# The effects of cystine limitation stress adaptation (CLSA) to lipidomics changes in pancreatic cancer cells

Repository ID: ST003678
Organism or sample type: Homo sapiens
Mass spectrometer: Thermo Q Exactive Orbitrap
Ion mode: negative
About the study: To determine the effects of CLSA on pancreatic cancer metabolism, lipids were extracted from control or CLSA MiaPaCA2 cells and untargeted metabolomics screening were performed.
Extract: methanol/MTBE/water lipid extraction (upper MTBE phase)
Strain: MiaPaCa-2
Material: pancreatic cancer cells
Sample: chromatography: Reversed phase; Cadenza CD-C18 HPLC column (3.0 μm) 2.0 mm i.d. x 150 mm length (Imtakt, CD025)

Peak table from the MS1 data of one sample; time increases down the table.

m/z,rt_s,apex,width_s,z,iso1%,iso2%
511.2394,862,5.7e4,38,-,-,-
368.9994,862,5.5e4,37,-,-,-
299.1866,862,5.3e4,44,-,-,-
159.0307,862,5.2e4,35,-,-,-
195.0669,862,4.9e4,61,-,-,-
792.5440,865,2.0e5,14,1,58,-
369.3013,865,9.8e4,21,-,-,-
577.2878,865,7.9e4,52,-,-,-
227.0543,865,7.7e4,29,-,-,-
780.5232,865,6.0e4,15,-,-,-
846.5931,867,1.3e5,12,-,-,-
163.0409,867,8.9e4,80,-,-,-
265.9506,867,7.1e4,36,-,-,-
287.0772,867,7.0e4,26,-,-,-
218.9891,867,5.3e4,27,-,-,-
401.9259,867,5.2e4,25,-,-,-
501.1964,867,5.0e4,18,-,-,-
311.9748,871,1.2e5,40,-,-,-
392.1558,871,7.0e4,18,-,-,-
357.1186,871,6.2e4,40,-,-,-
380.1564,871,5.6e4,21,-,-,-
297.9591,871,5.4e4,48,-,-,-
471.1864,871,5.0e4,54,-,-,-
190.9292,871,4.8e4,24,-,-,-
612.4509,872,1.8e5,10,-,-,-
794.5589,872,1.7e5,9,1,58,-
694.4701,872,1.5e5,9,1,45,-
820.5742,872,1.2e5,21,1,48,-
778.5085,872,1.1e5,12,-,-,-
172.0988,872,7.0e4,43,-,-,-
247.0009,872,6.2e4,29,-,-,-
186.0860,872,5.4e4,58,-,-,-
319.0023,872,4.7e4,23,-,-,-
383.3171,875,2.8e5,9,-,-,-
712.4597,875,1.0e5,18,-,-,-
868.5769,875,8.8e4,46,1,59,-
523.3139,875,8.8e4,51,-,-,-
401.1454,875,8.4e4,137,-,-,-
401.1070,875,7.8e4,66,-,-,-
264.9916,875,6.9e4,38,-,-,-
